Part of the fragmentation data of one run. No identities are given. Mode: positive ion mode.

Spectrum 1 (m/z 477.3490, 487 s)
135.0103,260 184.0709,372 185.8985,219 205.1922,212 360.3062,199 444.3575,232 461.3740,204 474.3676,311 475.3286,370 475.3725,1000

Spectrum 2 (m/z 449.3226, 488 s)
98.9924,39 208.1053,40 253.0916,59 253.1194,137 254.1266,40 264.2671,102 418.2511,37 447.2921,69 447.3408,132 449.3253,1000

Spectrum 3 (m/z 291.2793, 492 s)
96.0738,31 108.0700,51 109.0792,210 110.0853,31 121.0720,27 122.0855,37 137.1129,25 275.2545,22 276.2557,70 291.2772,1000

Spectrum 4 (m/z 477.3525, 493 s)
109.1036,48 233.1504,47 238.0971,55 293.1762,42 405.3273,42 444.3163,101 445.2971,84 446.2680,57 475.3656,156 477.3523,1000

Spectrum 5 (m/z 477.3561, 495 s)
135.0040,64 362.1872,116 405.2847,59 414.2738,67 443.3189,68 446.2796,104 446.3171,61 474.3299,68 475.3742,280 477.3546,1000

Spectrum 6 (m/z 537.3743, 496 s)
195.1005,172 225.1049,201 256.2693,158 281.1375,186 495.3007,675 496.2744,150 534.3909,217 535.3386,210 535.3896,397 537.3747,1000

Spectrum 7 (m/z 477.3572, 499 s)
135.0043,88 319.1721,63 333.2938,62 375.2937,49 416.3560,49 419.3277,67 446.2659,65 447.3582,62 475.3791,248 477.3535,1000

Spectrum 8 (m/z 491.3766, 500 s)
98.1010,179 158.9645,215 184.0755,300 361.3133,236 386.3145,176 404.3680,133 431.3374,138 451.2921,167 459.3547,179 489.3905,1000

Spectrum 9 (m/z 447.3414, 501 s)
120.0724,83 135.1298,61 184.8811,63 330.2680,92 417.3359,92 444.4449,72 445.2975,65 445.3606,198 445.4069,61 447.3385,1000

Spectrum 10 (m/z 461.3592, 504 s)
292.1839,72 307.2244,75 341.3036,88 372.2963,75 387.2860,69 391.3195,87 444.3538,107 459.2890,116 459.3681,67 461.3578,1000

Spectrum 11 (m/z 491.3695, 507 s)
106.0355,54 179.0695,48 184.0724,59 184.0999,52 184.8901,91 365.2856,57 460.2902,64 488.3422,59 489.3911,534 491.3726,1000

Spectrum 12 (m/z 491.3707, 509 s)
122.0427,45 179.0729,82 184.8896,75 417.3506,50 453.3332,45 460.2957,103 489.2325,51 489.2925,67 489.3824,359 491.3678,1000

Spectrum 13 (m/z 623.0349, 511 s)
351.9584,108 393.9655,223 413.9752,199 415.9747,108 455.9789,189 475.9896,227 477.9903,396 540.0081,1000 558.0190,295 623.0336,840

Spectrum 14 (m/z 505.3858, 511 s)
184.0707,65 184.8929,75 252.8798,71 361.3014,67 403.3159,71 417.3431,68 447.3310,77 465.3289,91 503.3943,288 505.3845,1000

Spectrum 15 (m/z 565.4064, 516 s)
158.9678,220 181.0873,245 195.0853,240 209.1154,201 226.9524,255 279.1943,199 295.1521,207 463.3383,243 563.4230,500 565.4000,1000

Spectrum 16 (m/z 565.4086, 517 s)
158.9673,236 195.0970,158 209.1171,161 225.1095,209 226.9512,178 251.1718,145 309.1611,151 463.3080,165 563.4194,327 565.4028,1000

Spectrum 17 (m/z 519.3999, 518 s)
153.0569,78 184.0735,64 193.1149,66 305.2451,60 418.3116,61 419.3186,98 431.3854,62 516.4022,65 517.4153,224 519.4005,1000

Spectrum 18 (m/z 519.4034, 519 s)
135.0068,48 347.2494,45 415.3422,45 417.3289,57 447.3735,45 516.4025,63 517.3583,117 517.4197,208 517.4863,45 519.4023,1000

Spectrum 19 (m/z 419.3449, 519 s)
149.0247,1000 150.0263,126 167.0356,89 167.0594,38 184.0785,47 184.8921,32 186.0851,31 417.3186,41 417.3556,84

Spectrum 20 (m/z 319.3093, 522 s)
109.0777,86 123.0970,39 137.1066,125 149.1084,51 184.8892,87 290.2679,53 302.2875,35 304.2841,42 317.2929,39 319.3080,1000

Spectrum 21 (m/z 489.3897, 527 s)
208.2012,68 216.9298,156 226.9512,69 416.3149,72 449.3339,78 454.4071,69 486.3798,87 487.3575,131 487.4170,226 489.3894,1000

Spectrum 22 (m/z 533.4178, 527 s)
123.1172,82 158.9668,142 181.0878,97 200.9523,114 249.1700,81 473.4125,77 493.3706,95 531.3759,252 531.4290,309 533.4205,1000

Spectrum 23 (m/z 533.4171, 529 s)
158.9577,63 184.8923,79 195.1010,90 200.9519,73 235.1329,55 501.3598,55 530.4146,57 531.3223,63 531.4163,261 533.4197,1000

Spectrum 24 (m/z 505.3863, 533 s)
95.0925,47 133.0887,42 184.8900,103 185.8890,71 419.3477,42 471.3488,44 502.4087,75 503.3405,46 503.4027,300 505.3863,1000

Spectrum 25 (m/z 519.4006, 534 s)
184.8983,29 447.3719,34 486.3659,25 488.3229,50 502.4281,32 516.4168,29 517.2345,25 517.2645,26 517.4245,294 519.3995,1000

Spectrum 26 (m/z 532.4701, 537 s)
135.0055,85 158.9618,86 184.8929,53 200.9517,94 226.9526,65 291.1879,54 419.3472,54 502.3431,54 529.4167,72 532.4643,1000

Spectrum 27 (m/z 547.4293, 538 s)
153.0623,52 184.8918,73 216.9164,103 238.1555,52 319.2171,46 445.3553,49 517.4010,46 545.2878,46 545.4510,240 547.4317,1000

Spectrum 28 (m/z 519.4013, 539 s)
184.8851,49 193.0568,62 262.2541,168 265.2654,48 280.2669,59 517.3128,63 517.3716,111 517.4186,361 517.5217,57 519.4065,1000

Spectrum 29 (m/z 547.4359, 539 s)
165.0540,99 223.0864,77 226.8806,67 460.4254,65 516.3823,78 544.4094,66 545.3483,91 545.4149,227 545.4554,431 547.4324,1000

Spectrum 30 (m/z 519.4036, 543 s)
158.9588,77 216.9070,53 237.1156,56 249.9113,55 417.3556,55 420.3201,57 432.3910,57 485.3382,79 517.4255,509 519.3967,1000

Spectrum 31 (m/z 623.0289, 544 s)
226.9516,225 393.9659,371 455.9738,224 475.9907,325 477.9905,459 540.0073,1000 541.0081,184 558.0248,304 621.4414,218 623.0283,883

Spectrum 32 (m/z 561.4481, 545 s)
184.8872,96 223.1326,78 252.2594,76 264.2692,784 265.2701,170 282.2763,166 419.3079,119 558.4871,96 559.4437,318 561.4481,1000

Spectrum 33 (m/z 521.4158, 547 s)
237.1471,82 250.2109,106 250.2523,1000 251.2697,115 252.8700,78 264.2784,80 268.2610,259 518.4077,98 519.4074,446 521.4166,485

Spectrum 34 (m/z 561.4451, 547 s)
209.1151,81 252.2761,85 264.2704,382 461.3593,82 521.3669,154 559.3338,78 559.4190,167 559.4487,222 559.4791,238 561.4400,1000

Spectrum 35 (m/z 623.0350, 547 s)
393.9536,181 393.9699,178 455.9934,169 475.9832,178 477.9417,166 477.9866,536 540.0043,1000 558.0217,327 621.4774,240 623.0329,953

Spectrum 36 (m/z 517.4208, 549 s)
136.0530,56 158.9722,103 176.0693,84 184.8823,66 244.8450,64 445.3947,81 484.4118,82 515.4035,190 515.4451,266 517.4243,1000

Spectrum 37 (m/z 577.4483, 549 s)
135.0129,120 153.0493,141 195.1054,105 405.3288,126 542.4045,123 574.4417,214 574.4916,100 575.3469,108 575.4594,1000 577.4413,617

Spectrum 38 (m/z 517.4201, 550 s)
107.9748,47 177.0212,49 180.0783,43 184.8877,83 484.4122,57 484.4466,44 488.3805,77 514.3863,55 515.4363,220 517.4226,1000

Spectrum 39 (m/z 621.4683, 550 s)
393.9624,176 415.9691,193 455.9923,167 475.9944,201 477.9810,342 540.0060,1000 558.0168,313 618.4943,216 619.4893,938 621.4752,389

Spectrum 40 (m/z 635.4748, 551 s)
158.9651,146 195.1008,172 226.9503,312 265.1454,109 461.3513,96 491.3727,140 561.4463,99 632.4675,213 632.5120,319 633.4841,1000

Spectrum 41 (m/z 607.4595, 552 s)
181.0829,275 195.0983,227 209.1148,405 223.1317,239 237.1451,246 253.1001,273 267.1191,234 505.3742,330 604.4763,286 605.4810,1000

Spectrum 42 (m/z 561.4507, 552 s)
165.0936,33 195.0839,31 333.2574,33 459.3833,38 489.4331,42 521.3839,38 529.3998,32 559.3752,48 559.4529,361 561.4524,1000

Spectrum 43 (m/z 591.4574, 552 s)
139.0387,111 153.0537,243 167.0672,103 195.0987,182 209.1186,147 237.1453,95 489.3802,100 588.4735,131 589.3387,142 589.4821,1000

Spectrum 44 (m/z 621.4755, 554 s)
393.9724,287 413.9680,253 477.9951,343 540.0084,1000 558.0233,468 618.4840,369 618.5237,301 619.4091,258 619.4835,898 621.4685,481

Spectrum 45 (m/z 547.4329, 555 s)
158.9685,30 298.3449,33 445.3592,40 475.3688,40 516.3064,34 516.3716,45 517.3607,43 544.4875,27 545.4520,327 547.4318,1000

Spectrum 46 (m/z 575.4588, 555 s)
135.0049,46 164.9202,50 180.0747,44 265.1888,37 291.1868,41 489.4066,49 545.4611,37 572.4595,49 573.4658,253 575.4602,1000

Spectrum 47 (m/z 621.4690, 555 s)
331.9571,198 393.9668,237 413.9802,215 475.9798,149 477.9852,247 540.0062,1000 558.0170,218 618.4786,239 619.3864,143 619.4893,572

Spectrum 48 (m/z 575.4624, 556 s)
158.9669,54 181.0458,58 200.9546,57 223.0975,54 475.3727,64 491.3836,55 517.4285,53 573.4227,175 573.4898,283 575.4631,1000

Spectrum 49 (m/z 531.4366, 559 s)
135.0017,156 158.9658,262 176.0638,70 181.0810,98 226.9437,135 474.2972,71 529.2935,89 529.4200,340 529.4583,185 531.4339,1000

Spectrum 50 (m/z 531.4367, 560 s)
158.9691,202 190.9326,70 192.9140,74 200.9538,70 226.9529,136 459.4203,73 500.3610,61 529.4166,243 529.4630,168 531.4322,1000

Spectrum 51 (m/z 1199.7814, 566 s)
200.9354,17 216.9332,16 430.9215,17 576.4622,23 758.3657,16 1197.5996,27 1197.6648,28 1197.7623,61 1199.7750,1000

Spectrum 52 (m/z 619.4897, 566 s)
209.1135,323 393.9762,342 475.9995,350 477.9619,371 477.9943,358 539.9500,443 540.0115,1000 558.0034,498 617.4869,984 619.4972,771

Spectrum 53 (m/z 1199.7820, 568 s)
222.1134,22 226.9551,49 347.0393,19 362.9232,26 419.3467,20 549.4869,20 785.3621,32 999.1857,21 1197.7629,81 1199.7854,1000

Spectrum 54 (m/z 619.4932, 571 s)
153.0581,226 253.0938,227 475.9940,284 477.9941,330 540.0075,1000 558.0133,355 616.4808,304 617.4785,492 617.5070,606 619.4915,827

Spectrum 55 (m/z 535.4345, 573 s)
134.9992,90 195.0983,111 209.1136,90 252.2693,108 264.2661,1000 282.2731,297 419.3578,80 532.4458,96 533.3473,88 533.4517,355

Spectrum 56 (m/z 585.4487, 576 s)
158.9699,66 200.9479,58 210.9924,46 226.9486,84 243.9395,72 529.3843,193 530.3815,60 583.3755,51 583.4635,93 585.4522,1000

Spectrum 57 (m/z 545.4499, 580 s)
135.0022,214 191.1072,44 216.9233,75 226.9527,96 284.2138,48 296.8945,49 372.9936,47 477.3793,58 543.4800,130 545.4520,1000

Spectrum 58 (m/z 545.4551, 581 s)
135.0031,414 158.9684,93 204.9891,56 216.9302,68 270.9860,65 542.4711,56 543.3447,70 543.4373,158 543.4799,241 545.4529,1000

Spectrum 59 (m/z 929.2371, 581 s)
158.9629,93 216.9237,134 226.9447,156 270.9846,58 352.8891,67 355.0671,79 357.0507,53 359.0239,64 371.1125,60 929.2344,1000

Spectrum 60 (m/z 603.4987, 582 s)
135.0061,146 158.9644,209 200.9414,109 266.9846,88 475.3549,92 585.4904,88 601.3969,166 601.4973,446 601.6099,103 603.5009,1000

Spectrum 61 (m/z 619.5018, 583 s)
393.9716,240 413.9759,184 455.9950,253 475.9920,232 477.9868,340 540.0028,692 558.0107,270 616.5112,184 617.5109,1000 619.5040,520

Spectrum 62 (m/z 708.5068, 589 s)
200.9546,144 439.2039,203 495.2573,1000 496.2701,411 551.3278,839 552.3304,398 607.3926,904 608.3937,374 663.4480,446 664.4533,136

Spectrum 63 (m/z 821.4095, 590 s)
158.9702,58 216.9273,33 226.9492,87 482.1630,32 685.3398,104 685.4337,1000 686.4402,436 687.4429,130

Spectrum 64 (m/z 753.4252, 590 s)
158.9686,56 216.8945,62 216.9236,64 226.9462,52 615.4880,120 685.2929,72 685.4275,1000 686.2291,56 686.4331,486 687.4409,87

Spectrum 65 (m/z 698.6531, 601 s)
95.0909,134 109.1059,257 133.1067,132 137.1365,219 147.1011,134 158.9666,468 187.1529,152 191.1816,130 226.9189,132 226.9534,1000

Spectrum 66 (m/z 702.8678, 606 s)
135.1198,44 149.1315,44 158.9667,309 200.9559,51 226.9119,118 226.9520,1000 294.9400,101 362.9135,74 643.5605,47 700.5948,54

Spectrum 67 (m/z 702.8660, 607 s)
135.1185,45 158.9668,356 226.9527,1000 227.9543,36 293.1759,39 362.9296,86 430.9092,50 518.4357,35 699.5783,35 700.5765,41

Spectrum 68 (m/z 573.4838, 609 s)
135.0020,56 175.0312,92 200.9440,118 226.9484,65 230.9967,72 270.9773,57 541.4688,58 570.5846,74 571.4985,217 573.4835,1000

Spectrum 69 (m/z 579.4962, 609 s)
135.1207,36 169.0016,45 264.2780,43 301.2134,32 576.4966,71 577.3804,37 577.4252,54 577.4844,66 577.5094,103 579.4918,1000

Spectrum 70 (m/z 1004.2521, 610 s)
158.9680,275 226.8726,75 226.9506,1000 227.9546,77 299.0545,133 336.9137,80 362.9197,136 430.9229,97 460.8587,79 1004.2485,674

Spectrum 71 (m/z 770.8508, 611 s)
158.9659,159 216.9264,39 226.8721,32 226.9486,1000 227.9308,44 294.9361,132 362.9284,173 430.9143,104 627.5651,37 705.5214,34

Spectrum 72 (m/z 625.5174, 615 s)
158.9634,316 216.9219,329 226.9488,475 393.9653,96 475.9992,125 540.0107,303 622.0237,1000 623.0230,382 623.5183,163 625.5129,614

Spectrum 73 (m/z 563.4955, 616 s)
158.9142,56 158.9658,890 176.9812,63 226.9532,1000 292.2792,61 294.9460,65 362.9020,60 461.3955,107 560.5144,92 561.4614,160

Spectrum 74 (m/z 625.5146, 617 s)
158.9669,212 216.9271,246 218.9146,119 226.9522,362 540.0011,307 622.0316,1000 623.0372,577 623.4949,117 623.5375,155 625.5198,550

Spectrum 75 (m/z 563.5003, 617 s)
158.9663,498 209.1133,67 226.9523,1000 276.2460,66 299.1098,62 560.4769,69 560.5316,88 561.4076,60 561.4827,102 563.4975,418

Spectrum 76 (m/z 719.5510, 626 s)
181.0853,102 226.9532,126 244.9796,126 270.9762,118 307.1900,95 517.4460,114 717.5848,212 717.6016,226 717.6554,133 719.5515,1000

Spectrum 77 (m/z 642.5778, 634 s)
135.0040,87 158.9689,42 200.9574,53 216.9245,51 226.9499,103 255.0557,41 307.1559,57 640.5334,71 642.5755,1000

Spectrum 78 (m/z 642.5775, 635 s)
200.9510,92 216.9262,38 226.9512,112 264.2647,94 437.2000,31 577.4985,52 603.5042,33 639.5782,29 640.5552,44 642.5762,1000

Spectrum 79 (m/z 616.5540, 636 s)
211.0601,47 226.9290,58 226.9605,64 236.2293,221 254.2577,49 264.2613,145 416.9525,48 584.5767,49 613.5251,49 616.5547,1000

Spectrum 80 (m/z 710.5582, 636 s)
158.9675,188 200.9591,62 216.9252,82 226.9475,155 577.5030,92 642.5802,1000 643.4633,70 643.5723,437 644.5485,136 644.5888,109

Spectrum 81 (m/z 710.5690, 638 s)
162.0512,80 200.9558,129 226.9342,118 347.3152,80 642.5735,1000 643.5543,238 644.5125,122 644.5975,97 645.5491,121 707.6024,105

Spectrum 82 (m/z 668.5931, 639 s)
135.0015,46 158.9685,92 200.9504,43 226.9532,176 227.9682,34 597.5071,24 598.4740,25 665.5488,25 666.6105,26 668.5899,1000

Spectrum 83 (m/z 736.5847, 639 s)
158.9643,104 200.9537,93 211.1009,74 226.9486,293 243.9364,75 668.5968,1000 669.5957,554 670.6013,170 733.5620,104 734.5518,103

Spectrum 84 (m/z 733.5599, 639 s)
158.9687,289 183.0655,61 200.9474,66 226.9530,509 597.4822,65 668.4302,68 668.5953,1000 669.5917,274 731.6003,156 733.5541,211

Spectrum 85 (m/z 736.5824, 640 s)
158.9625,91 218.9208,58 226.9511,240 668.5944,1000 669.5977,357 670.6049,137 733.5060,78 733.5702,116 734.5408,66 734.5999,86

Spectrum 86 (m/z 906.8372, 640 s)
158.9445,65 158.9647,197 216.9238,70 226.9527,1000 227.9549,70 294.9358,151 338.9885,40 362.9240,325 430.9142,282 498.9020,108

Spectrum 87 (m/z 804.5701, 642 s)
158.9625,302 226.9509,1000 270.9785,80 294.9296,101 362.9311,85 668.5901,941 669.6026,415 670.5624,75 670.6000,107 734.5866,86

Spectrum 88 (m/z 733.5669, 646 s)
153.0448,82 158.9697,198 183.0628,179 226.9545,1000 294.9404,117 668.5923,727 669.5645,83 669.6063,159 731.6025,128 733.5585,293

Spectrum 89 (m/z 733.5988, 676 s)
158.9672,230 209.1143,64 216.9220,64 226.9517,1000 294.9328,110 362.9083,65 595.4891,65 699.5510,91 730.6111,130 731.6197,247

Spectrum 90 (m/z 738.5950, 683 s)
134.9964,78 158.9654,200 197.9826,64 226.9525,378 227.9324,68 670.4478,75 670.4788,93 670.6102,1000 671.6187,579 672.6089,162

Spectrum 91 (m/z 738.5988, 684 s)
135.0074,30 158.9652,142 226.9550,200 265.9677,31 270.9748,31 670.3942,39 670.4474,40 670.6077,1000 671.6112,442 672.6281,158

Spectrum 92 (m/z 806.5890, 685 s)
135.0046,48 158.9704,54 226.9532,246 670.4677,88 670.6108,1000 671.4797,53 671.5225,99 671.6132,660 672.6249,135 673.6268,77

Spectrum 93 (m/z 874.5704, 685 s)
158.9653,845 159.9745,61 226.9500,1000 430.8968,49 601.5490,47 670.6122,381 671.5583,90 671.6276,123 672.6219,68 730.6052,51

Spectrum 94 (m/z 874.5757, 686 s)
158.9673,1000 226.9503,814 227.9611,72 285.0814,39 362.9336,80 604.9589,35 670.5948,210 671.6074,188 672.6011,62 674.6110,36

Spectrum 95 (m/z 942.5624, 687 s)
158.9640,288 226.9516,1000 227.9509,41 294.9326,117 362.9189,40 670.6119,148 671.6063,104

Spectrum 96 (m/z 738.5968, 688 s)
226.9508,48 670.6114,1000 671.6174,441 672.6174,108

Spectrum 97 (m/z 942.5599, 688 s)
158.9661,231 226.9512,1000 227.9544,55 294.9384,171 670.6105,214 671.6140,72

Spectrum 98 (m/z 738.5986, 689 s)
226.9499,47 670.6088,1000 671.5024,53 671.6105,419 672.6163,110

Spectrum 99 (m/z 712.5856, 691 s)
193.9618,65 221.1563,70 257.2448,54 644.4454,95 644.5976,1000 645.4749,93 645.5812,460 646.5559,77 646.6134,179 682.5387,55

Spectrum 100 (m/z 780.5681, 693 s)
158.9676,190 200.9497,69 226.9472,125 237.1471,60 270.9782,90 299.1240,66 644.5941,1000 645.5998,447 646.6022,82 778.6433,56

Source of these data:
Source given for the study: animalia
Acquired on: maXis
Preparation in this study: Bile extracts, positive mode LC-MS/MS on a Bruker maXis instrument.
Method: positive mode LC-MS/MS, maXis
Material: bile
Title: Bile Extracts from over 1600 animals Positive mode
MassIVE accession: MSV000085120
